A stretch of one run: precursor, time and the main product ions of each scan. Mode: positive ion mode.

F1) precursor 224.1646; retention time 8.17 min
strong (>30%): 206.1541 224.1647
medium (5-30%): 138.0915 164.1070 178.1224
weak (<5%): 107.0856 110.0600 110.0962 113.9640 131.9743 136.0759 141.9587 148.0764 150.0911 152.1072 155.9747 156.9832 159.9695 163.0993 177.9561 178.1591 200.9718

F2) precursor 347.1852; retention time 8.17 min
strong (>30%): 329.1741 347.1839
medium (5-30%): 81.0701 93.0696 95.0856 97.0649 107.0857 119.0856 121.1013 123.0805 133.1014 135.0805 145.1013 157.1015 159.1181 171.1170 183.1170 185.1331 201.1271 203.1071 227.1072 241.1589 265.1602 269.1536 283.1692 287.1641 301.1798 311.1640

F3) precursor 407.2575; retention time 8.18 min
strong (>30%): 407.2587
medium (5-30%): 81.0700 93.0699 95.0492 105.0699 107.0856 119.0853 121.1016 123.0804 131.0859 133.1013 135.0805 143.0856 145.1014 149.0967 151.0759 157.1013 159.1175 161.0965 165.0916 169.1024 171.1168 183.1174 199.1121 203.1432 209.1333 221.1552 389.1972

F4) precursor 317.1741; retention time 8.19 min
strong (>30%): 271.1696 299.1637 317.1740
medium (5-30%): 95.0493 95.0856 105.0701 107.0856 119.0857 121.1012 133.1015 145.1013 159.1169 161.0962 169.1013 171.1167 173.0964 173.1330 185.1325 211.1483 225.1644 229.1230 239.1428 253.1585 257.1532 271.1342 281.1538 299.1282 299.1996

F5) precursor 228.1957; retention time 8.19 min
strong (>30%): 81.0701 83.0857 95.0856 109.1012 175.1482 193.1589
medium (5-30%): 79.0545 85.0649 91.0543 93.0701 97.0649 97.1013 105.0700 107.0854 111.0804 119.0856 121.1011 123.0805 123.1166 133.1013 135.1169 137.0964 147.1169 149.1328 151.1481 163.9407 211.1695 228.1973

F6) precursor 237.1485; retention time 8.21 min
strong (>30%): 149.1327 159.1170 177.1275 179.1068 195.1380 237.1484
medium (5-30%): 81.0701 83.0493 83.0857 93.0699 95.0856 97.0648 107.0855 109.0649 109.1013 111.0441 113.0960 121.1013 125.0961 133.1012 135.0802 137.0961 139.0753 153.0911 161.0963 173.1327 191.1432 219.1383

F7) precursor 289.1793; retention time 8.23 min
strong (>30%): 133.1012 151.0757 271.1689 289.1793
medium (5-30%): 85.0286 107.0857 109.0651 119.0859 145.1014 157.1012 159.1171 165.0915 169.1014 171.1173 173.0958 177.0913 183.1168 185.1323 187.1125 187.1485 191.1061 201.1275 213.1279 229.1226 229.1585 243.1369 243.1739 271.1338

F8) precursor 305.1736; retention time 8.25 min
strong (>30%): 287.1638 305.1736
medium (5-30%): 95.0855 107.0857 109.0649 119.0854 121.1012 123.0806 133.1016 145.1012 157.1013 159.1169 171.1165 173.1325 175.1117 185.1325 187.1121 189.1274 199.1490 201.1280 203.1062 227.1432 241.1580 245.1544 259.1690 269.1537 287.1287 287.2002

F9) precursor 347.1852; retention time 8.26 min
strong (>30%): 329.1740 347.1836
medium (5-30%): 95.0854 107.0855 119.0855 121.1013 133.1012 135.0806 145.1012 157.1014 165.0908 171.1167 197.1326 199.1119 215.1067 223.1492 227.1440 241.1587 255.1733 269.1530 273.1847 283.1689 287.1638 301.1790 311.1633 315.1551 329.1375 329.2099

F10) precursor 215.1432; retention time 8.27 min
strong (>30%): 215.1435
medium (5-30%): 95.0492 95.0855 105.0700 119.0857 131.0857 145.1013 157.1014 159.0806 169.1019 173.0960 173.1326 182.1092 187.1482 197.1326
weak (<5%): 81.0701 93.0700 107.0855 109.0646 109.1011 117.0699 133.1010 143.0855 155.0851 156.0931 159.1168 167.0855 171.1166

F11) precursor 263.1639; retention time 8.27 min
strong (>30%): 263.1636
medium (5-30%): 81.0701 107.0856 109.0646 119.0858 121.1011 125.0960 131.0855 133.1012 135.0804 143.0857 145.1010 147.0800 157.1014 159.1170 161.0962 175.1118 185.1328 189.0907 189.1273 199.1480 203.1061 203.1436 217.1228 217.1598 221.1539 245.1177 245.1534

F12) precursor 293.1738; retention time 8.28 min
strong (>30%): 149.0963
medium (5-30%): 81.0701 93.0699 95.0858 105.0700 107.0857 109.1012 111.0443 119.0857 121.1012 133.1012 145.1011 157.1014 159.1169 173.0962 173.1326 187.1483 197.1324 215.1434 219.1386 233.1161 233.1536 247.1340 247.1690 257.1533 275.1281 275.1640 293.1736

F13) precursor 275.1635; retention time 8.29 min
strong (>30%): 215.1433
medium (5-30%): 141.0912 145.1013 159.0805 159.1171 173.0964 173.1333 187.1124 187.1484 197.1329 210.9506 229.1222 229.1589 257.1541 275.1636
weak (<5%): 81.0699 95.0491 95.0855 109.1013 119.0855 131.0859 133.1016 157.1014 169.1014 185.1327 211.1480 215.1086 257.1171

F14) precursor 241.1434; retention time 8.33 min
strong (>30%): 107.0857 121.1012 125.0963 135.1169 163.1118 181.1225 205.1225 223.1325 241.1419
medium (5-30%): 93.0701 95.0857 97.0649 109.1011 119.0859 123.0808 133.1012 135.0804 139.0756 145.1009 149.0962 153.1282 159.1170 161.0963 165.0916 167.0703 177.0913 177.1273 195.0459

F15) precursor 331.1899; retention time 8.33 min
strong (>30%): 313.1795 331.1893
medium (5-30%): 95.0856 107.0858 109.0648 119.0857 121.1014 123.0809 133.1017 135.0807 147.0806 157.1017 159.1170 163.0756 169.1015 171.1170 183.1169 185.1326 187.1114 193.0862 197.1327 211.1124 227.1438 229.1227 267.1748 271.1692 285.1849 295.1685

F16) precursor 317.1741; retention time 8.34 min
strong (>30%): 299.1641 317.1736
medium (5-30%): 81.0700 95.0856 107.0854 109.1015 119.0857 121.1012 133.1011 135.0804 145.1015 159.1171 161.0959 171.1168 185.1333 187.1122 197.1329 201.1273 211.1480 215.1069 229.1224 243.1386 253.1592 257.1537 271.1693 281.1532 289.1786 299.2000

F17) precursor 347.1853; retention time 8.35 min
strong (>30%): 329.1747 347.1841
medium (5-30%): 81.0700 93.0700 95.0855 107.0854 109.0649 109.1013 119.0856 133.1013 135.0804 157.1014 159.1170 171.1168 173.0966 183.1172 185.1323 203.1070 213.1271 227.1433 245.1169 255.1735 269.1544 283.1691 287.1638 301.1793 311.1637 329.2095

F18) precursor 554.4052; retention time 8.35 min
strong (>30%): 554.4059
medium (5-30%): 95.0855 156.1022 238.1803 312.2165 444.3481 462.3572 480.3695 500.3742 518.3841 536.3955
weak (<5%): 81.0700 102.0551 107.0857 110.0967 119.0856 121.1011 133.1011 138.0913 147.1169 175.1488 198.1492 210.1855 220.1696 266.2117 284.2220 294.2065 426.3356

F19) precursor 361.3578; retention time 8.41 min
strong (>30%): 81.0701 84.0809 361.3581
medium (5-30%): 93.0698 95.0857 101.1073 107.0854 109.1016 119.0855 121.1014 133.1016 137.1327 140.1436 157.1700 290.2840 297.1837 315.1593 315.1959 343.1522 343.1909
weak (<5%): 79.0544 86.0963 105.0698 135.1166 138.1275 145.1017 157.1015 297.1496

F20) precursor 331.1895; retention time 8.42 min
strong (>30%): 331.1891
medium (5-30%): 81.0701 85.0286 86.0319 93.0700 95.0856 107.0855 119.0856 133.1013 135.0806 145.1011 157.1018 159.1169 161.1330 171.1171 173.0963 183.1176 187.1118 229.1225 267.1743 271.1691 285.1848 313.1432 313.1794
weak (<5%): 109.0648 121.1013 173.1318 201.1277

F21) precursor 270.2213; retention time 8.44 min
strong (>30%): 136.1122 270.2214
medium (5-30%): 79.0545 84.0809 91.0543 93.0700 95.0730 105.0700 119.0856 123.1042 124.1123 131.0855 145.1014
weak (<5%): 81.0699 94.0652 95.0855 107.0854 108.0808 109.1009 110.0964 121.1006 122.0966 125.0597 134.0966 135.1169 147.1169 148.1125 159.1167

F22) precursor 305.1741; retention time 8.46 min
strong (>30%): 287.1635 305.1731
medium (5-30%): 81.0700 83.0492 93.0700 95.0855 105.0699 107.0857 109.0650 119.0855 121.1012 145.1012 157.1013 159.1175 161.0963 171.1170 173.0962 185.1326 187.1113 189.1277 199.1112 199.1487 205.1225 227.1431 241.1590 245.1535 259.1692 269.1529

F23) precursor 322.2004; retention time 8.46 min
strong (>30%): 287.1637
medium (5-30%): 83.0492 119.0855 187.1116 227.1434 241.1588 269.1536 305.1741 322.2023
weak (<5%): 95.0857 105.0701 107.0856 125.0962 127.0753 159.1169 162.0549 165.0547 171.1170 173.0968 175.0755 175.1121 189.1275 199.1104 205.1227 245.1537 259.1692 304.1599

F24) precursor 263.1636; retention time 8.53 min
strong (>30%): 263.1638
medium (5-30%): 93.0699 95.0856 105.0696 107.0857 109.1014 119.0858 123.0805 133.1012 135.0807 137.0963 143.0856 145.1011 147.0804 157.1010 159.1167 161.0962 171.1168 175.1112 177.1277 185.1329 189.0914 203.1066 203.1423 217.1590 227.1421 245.1160 245.1536

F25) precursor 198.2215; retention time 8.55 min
strong (>30%): 198.2217
medium (5-30%): 83.0856 97.1013
weak (<5%): 81.0702 85.1014 111.1166 115.9648 126.9555 144.9660 151.9791 158.0466

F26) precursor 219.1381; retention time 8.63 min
strong (>30%): 177.0911 219.1381
medium (5-30%): 121.0649 135.0806 149.0600 149.0960 163.0755 164.0833 191.1066
weak (<5%): 91.0542 93.0701 105.0701 107.0492 107.0856 121.1013 123.0441 131.0853 135.0442 145.1013 157.1010 159.0797 159.1168 161.0965 172.9527 173.0963 173.1328 191.1432 201.1274

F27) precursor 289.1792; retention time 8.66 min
strong (>30%): 85.0285 133.1012 151.0754 229.1212 256.9630 271.1688 289.1793
medium (5-30%): 105.0702 107.0857 109.0649 119.0858 125.0599 135.0804 145.1012 159.1169 171.1170 173.0964 173.1325 177.0914 185.1325 187.1118 187.1480 191.1069 213.1271 229.1585 243.1375 243.1754 271.1350

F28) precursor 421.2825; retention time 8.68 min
strong (>30%): 94.0652 262.2529
medium (5-30%): 80.0496 81.0700 91.0543 93.0700 95.0856 105.0701 119.0857 133.1013 142.0266 245.2263 280.2635
weak (<5%): 79.0545 83.0857 96.0809 107.0855 109.1015 121.1005 123.1171 147.1173 213.0542 260.2370 268.2265 360.2308 378.2424 385.2004 386.2457

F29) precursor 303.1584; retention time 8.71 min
strong (>30%): 245.1171 303.1584
medium (5-30%): 83.0856 107.0853 151.0754 159.0806 161.0598 161.0957 175.1119 177.0550 187.0758 201.0910 202.0989 203.1067 209.0959 227.1066 243.1378 257.1533 261.1480 285.1478 285.1846
weak (<5%): 83.0493 145.1014 159.1171 171.1171 173.0961 185.0965 225.1275

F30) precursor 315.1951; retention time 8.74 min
strong (>30%): 315.1946
medium (5-30%): 251.1801 297.1841
weak (<5%): 81.0701 95.0487 95.0852 105.0700 107.0853 119.0855 121.1014 133.1013 135.0805 145.1012 147.1169 157.1012 159.1167 169.1012 171.1166 177.0909 195.1153 197.1328 209.1331 213.1273 237.1633 255.1368 269.1889 279.1731 297.1488

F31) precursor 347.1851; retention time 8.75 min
strong (>30%): 329.1745 347.1848
medium (5-30%): 81.0701 95.0856 107.0854 109.0646 119.0857 123.0807 133.1012 135.0806 145.1014 147.1169 149.0961 157.1013 159.1170 163.1117 171.1165 175.1113 183.1167 237.1634 241.1585 255.1745 283.1697 287.1636 301.1790 311.1633 329.1389 329.2100

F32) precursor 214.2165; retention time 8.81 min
strong (>30%): 214.2167
medium (5-30%): 81.0701 83.0857 95.0856 97.1012 109.1013
weak (<5%): 79.0543 84.0809 85.0649 85.1012 111.1167 123.1169 137.1324 179.1797 184.2054 196.2060 197.1901

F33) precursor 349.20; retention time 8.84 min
strong (>30%): 193.0860 203.1068 211.1484 219.1017 221.1174 247.0965 257.1536 275.1636 285.1843 313.1792 331.1904 349.2011
medium (5-30%): 95.0855 107.0856 159.1170 173.0959 183.1172 187.1120 191.1061 197.1324 229.1228 261.1489 265.1068 267.1745 269.1906 271.1693 276.1718 303.1955

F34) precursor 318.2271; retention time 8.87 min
strong (>30%): 86.0966 132.1020
medium (5-30%): 81.0702 123.1170 254.2118 272.2222
weak (<5%): 83.0857 95.0854 107.0858 109.1013 121.1017 125.0963 130.0866 141.1273 163.0194 165.0744 168.1382 169.1233 171.1156 181.0672 186.1487 211.2048 228.0903 236.1997 256.2627 282.2064 300.2169 301.1459

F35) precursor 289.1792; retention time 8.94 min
strong (>30%): 149.0598 271.1691 289.1791
medium (5-30%): 90.9766 93.0698 95.0490 107.0855 109.0649 119.0852 121.1012 135.0801 145.1018 147.0806 149.0961 151.0755 161.0957 171.1171 173.0958 173.1327 177.0914 187.1116 189.1275 191.1068 213.1268 229.1594 243.1379 243.1752 271.1335

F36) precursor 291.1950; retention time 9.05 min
strong (>30%): 231.1745 273.1849 291.1948
medium (5-30%): 107.0869 119.0858 133.1011 161.1331 171.1170 175.1118 203.1432 211.1484 213.1640 215.1438 229.1590 255.1743
weak (<5%): 95.0505 95.0869 149.0966 157.1017 161.0973 173.1326 177.1276 185.1330 189.1276 199.1118 227.1792 231.1399 245.1907

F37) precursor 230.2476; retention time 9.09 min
strong (>30%): 212.2375
medium (5-30%): 83.0857 97.1013 230.2481
weak (<5%): 111.1170

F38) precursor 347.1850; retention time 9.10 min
strong (>30%): 255.1740 283.1690 301.1797 347.1848
medium (5-30%): 81.0700 119.0855 133.1013 145.1014 157.1015 159.1170 161.0961 171.1172 173.1322 183.1169 185.0964 185.1321 187.1114 197.1327 199.1111 201.1278 213.1279 227.1064 231.1017 237.1638 239.1798 257.1903 311.1654 329.1744

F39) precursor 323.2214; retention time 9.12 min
strong (>30%): 91.0543 93.0700 105.0700 119.0856 121.1012 131.0856 133.1013 135.1169 145.1013 147.1169 171.1169 213.1640 231.1745 323.2220
medium (5-30%): 79.0545 81.0701 95.0856 99.0805 107.0855 117.0698 143.0857 149.0963 157.1013 185.1327 189.1638 203.1797 249.1851 305.2101

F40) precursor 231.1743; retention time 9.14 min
strong (>30%): 147.1169 213.1639 231.1745
medium (5-30%): 91.0543 105.0699 117.0701 119.0856 121.1015 131.0856 133.1013 143.0857 145.1012 157.1013 171.1169 185.1330 187.1481 213.2408
weak (<5%): 79.0545 81.0699 93.0699 95.0855 97.0648 107.0852 149.0961 159.1168 173.1322 203.1793 213.1283

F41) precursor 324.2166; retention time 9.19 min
strong (>30%): 155.1068
medium (5-30%): 95.0856 97.0649 109.0649 113.0962 151.0756 205.1226 231.1384 249.1488
weak (<5%): 93.0700 137.0964 149.0962 151.1118 163.1118 173.0969 189.1280 207.1384 307.1892

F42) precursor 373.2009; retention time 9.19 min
strong (>30%): 373.2001
medium (5-30%): 93.0696 109.0649 119.0857 123.0806 157.1015 159.1171 171.1170 185.1321 187.1122 199.1116 211.1118 211.1485 241.1586 281.1901 309.1849 327.1952 355.1906
weak (<5%): 107.0858 109.1015 133.1018 135.0805 159.0808 169.1014 209.1337 213.1275 225.1642 267.1740

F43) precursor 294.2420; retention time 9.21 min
strong (>30%): 79.0544 93.0700 107.0856 163.1485 276.2314
medium (5-30%): 80.0496 81.0700 82.0653 86.0602 91.0545 94.0653 95.0856 105.0703 109.1014 110.0602 117.0699 119.0855 121.1012 129.0698 131.0857 133.1012 134.0969 135.1170 145.1014 147.1169 203.1798 294.2449
weak (<5%): 143.0858

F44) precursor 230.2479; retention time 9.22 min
strong (>30%): 212.2375
medium (5-30%): 83.0857 97.1013 230.2479
weak (<5%): 111.1170

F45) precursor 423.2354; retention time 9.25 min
strong (>30%): 298.2736 423.2363
medium (5-30%): 109.1012 195.0995 251.1254
weak (<5%): 81.0700 83.0495 93.0701 95.0856 107.0854 119.0852 121.1019 131.0853 137.0959 155.1073 157.1020 159.1167 161.0970 165.0916 170.9076 173.1179 183.1175 229.1436

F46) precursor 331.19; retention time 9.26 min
strong (>30%): 331.1887
medium (5-30%): 95.0857 107.0855 119.0857 133.1013 145.1012 151.0756 157.1016 159.1171 171.1170 185.1330 187.1121 225.1638 267.1747 271.1693 285.1848 295.1687 313.1437 313.1793
weak (<5%): 91.0542 93.0700 98.9844 121.1011 135.0803 147.1168 197.1328 229.1233 243.1390

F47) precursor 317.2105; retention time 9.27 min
strong (>30%): 81.0702 91.0544 93.0700 95.0856 97.0648 105.0697 107.0856 117.0699 119.0856 131.0856 133.1010 143.0855 145.1013 147.1172 149.0963 157.1010 159.1170 169.1013 171.1170 183.1168 187.1118 197.1319 205.1224 215.1441 271.1690 299.1637 299.2003 317.2100

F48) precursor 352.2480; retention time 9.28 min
strong (>30%): 105.0696 119.0855 145.1011 169.1010 187.1116 205.1223 299.2003
medium (5-30%): 81.0700 91.0545 93.0699 97.0649 117.0700 131.0858 133.1014 141.0698 143.0855 157.1014 159.1168 175.1485 183.1167 185.1322 203.1431 215.1428 219.1384 229.1224 281.1904 311.1606 317.2108

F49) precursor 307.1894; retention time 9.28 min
strong (>30%): 307.1890
medium (5-30%): 81.0701 93.0698 95.0855 107.0856 109.1010 119.0855 123.0805 123.1168 133.1012 135.0803 145.1012 149.0597 149.0960 159.1173 173.1327 187.1475 191.1067 205.1227 229.1584 231.1379 243.1376 243.1746 247.1688 261.1848 271.1686 289.1790
weak (<5%): 185.1328

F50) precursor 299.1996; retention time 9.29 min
strong (>30%): 145.1012 299.2001
medium (5-30%): 81.0703 93.0699 95.0856 107.0856 119.0856 121.1012 123.0803 133.1011 137.0962 147.1172 157.1008 169.1019 171.1168 183.1178 197.0956 197.1321 211.1118 211.1478 221.1326 253.1948 281.1568 281.1886
weak (<5%): 109.1015 159.1170 185.1325 195.1177

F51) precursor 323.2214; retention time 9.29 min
strong (>30%): 91.0542 105.0700 119.0856 121.1012 131.0856 133.1012 135.1168 147.1169 213.1638 231.1745 323.2217
medium (5-30%): 79.0544 81.0700 85.0650 93.0699 95.0857 99.0805 107.0856 109.1011 143.0858 145.1011 149.0963 157.1014 159.1169 171.1169 185.1324 189.1638 203.1795

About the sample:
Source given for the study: environmental samples
MS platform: Q Exactive
This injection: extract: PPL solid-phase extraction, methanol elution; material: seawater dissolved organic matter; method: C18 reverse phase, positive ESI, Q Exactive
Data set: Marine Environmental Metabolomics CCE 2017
